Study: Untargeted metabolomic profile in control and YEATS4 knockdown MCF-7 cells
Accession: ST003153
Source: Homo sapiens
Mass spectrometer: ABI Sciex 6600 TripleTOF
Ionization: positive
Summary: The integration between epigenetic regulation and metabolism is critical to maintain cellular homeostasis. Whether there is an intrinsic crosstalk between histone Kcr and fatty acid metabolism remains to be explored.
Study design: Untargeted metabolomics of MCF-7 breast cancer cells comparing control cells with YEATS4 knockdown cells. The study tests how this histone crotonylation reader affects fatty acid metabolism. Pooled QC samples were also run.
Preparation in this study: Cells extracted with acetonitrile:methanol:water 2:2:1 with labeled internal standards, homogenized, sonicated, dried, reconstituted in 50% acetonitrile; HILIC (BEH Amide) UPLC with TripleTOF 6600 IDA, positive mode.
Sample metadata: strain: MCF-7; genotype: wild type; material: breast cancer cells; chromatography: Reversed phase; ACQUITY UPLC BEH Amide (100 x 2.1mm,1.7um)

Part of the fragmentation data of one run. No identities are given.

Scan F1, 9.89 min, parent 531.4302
105.0017:100 71.0867:41 73.0288:41 85.1015:41 123.0126:31 57.0744:20 67.0564:20 97.1059:20 99.0474:20 111.1180:20 113.1329:20 125.1415:20 127.1572:20 291.2116:20 345.2107:20 366.1578:20 381.0978:20 381.9927:20

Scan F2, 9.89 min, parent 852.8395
579.5412:100 551.5165:32 97.0062:22 203.2236:22 248.0510:22 248.8219:22 252.1248:22 253.7340:22 257.3194:22 270.2929:22 310.9863:22 311.7203:22 314.7523:22 345.1559:22 425.3072:22 438.0906:22 472.4643:22 518.4490:22

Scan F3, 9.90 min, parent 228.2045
95.0863:100 81.0704:57 67.0541:55 109.1050:28 69.0714:25 83.0898:24 55.0583:23 93.0716:15 79.0572:9 91.0557:9 97.1004:9 123.0843:9 41.0396:7 43.0581:5 46.0653:5 57.0691:5 61.0276:5 71.0879:5

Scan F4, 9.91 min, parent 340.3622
223.9769:100 57.0733:76 90.0580:76 44.0514:50 69.0703:50 71.0867:50 84.0920:50 95.0849:50 96.0893:50 102.0632:50 112.1231:50 114.0886:50 121.0348:50 181.0638:50 185.0912:50 201.8356:50 226.7787:50 247.2835:50

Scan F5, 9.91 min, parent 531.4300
105.0032:100 71.0902:17 73.0300:17 123.0157:17 57.0702:14 345.2316:14 85.1054:10 99.1160:10 291.2068:10 83.0872:7 97.1031:7 111.1224:7 113.1388:7 157.9548:7 175.8653:7 185.9239:7 194.9158:7 221.9707:7

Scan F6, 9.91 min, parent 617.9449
510.8642:100 528.8655:25 450.8723:19 99.0460:12 396.8824:12 459.3358:12 541.5909:12 604.8821:12 613.7316:12 347.2216:7 347.7115:7 348.2043:7 350.2765:7 351.8169:7 352.4102:7 354.0293:7 355.1567:7 360.0414:7

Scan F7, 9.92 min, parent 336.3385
157.0553:100 45.0353:75 53.9203:50 69.0726:50 71.0855:50 83.9657:50 92.0521:50 94.1280:50 97.1018:50 109.1006:50 112.0770:50 119.0899:50 139.0023:50 143.0897:50 156.0952:50 159.8682:50 175.1633:50 186.8371:50

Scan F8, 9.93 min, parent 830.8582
830.8493:100 734.8514:81 148.0732:49 812.8203:49 44.9090:33 90.1194:33 96.9882:33 114.1306:33 127.0273:33 146.0264:33 159.1937:33 173.2232:33 205.1696:33 208.2469:33 221.0921:33 223.0146:33 228.9171:33 230.8454:33

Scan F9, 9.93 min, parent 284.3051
136.0638:100 102.0931:29 223.9791:29 45.0344:19 71.0168:19 73.0289:19 77.0434:19 89.0646:19 107.8973:19 117.1486:19 140.0449:19 152.0639:19 165.0304:19 188.0880:19 213.0710:19 214.0301:19 230.9310:19 266.0951:19

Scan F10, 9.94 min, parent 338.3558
69.0715:100 83.0872:85 97.1018:72 57.0713:64 95.0863:58 114.0931:45 121.1029:39 71.0867:35 81.0705:34 100.0782:34 111.1195:33 135.1212:33 109.1021:31 55.0562:29 93.0703:25 85.1041:23 107.0887:22 67.0564:18

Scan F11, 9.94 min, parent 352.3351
83.0872:100 69.0726:76 95.0836:76 41.0388:50 54.0122:50 59.0545:50 60.0468:50 61.0078:50 67.0541:50 81.0692:50 97.1032:50 101.0647:50 109.1080:50 111.1195:50 135.1179:50 200.8984:50 243.0455:50 245.2062:50

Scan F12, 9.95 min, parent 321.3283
73.0204:100 77.0113:100 109.1049:100 119.1389:100 187.0773:100 252.2876:100 257.1007:100 140.9777:50 143.1233:50 147.0215:50 149.0220:50 150.1221:50 150.8513:50 152.1799:50 153.0306:50 153.9272:50 154.0789:50 155.1344:50
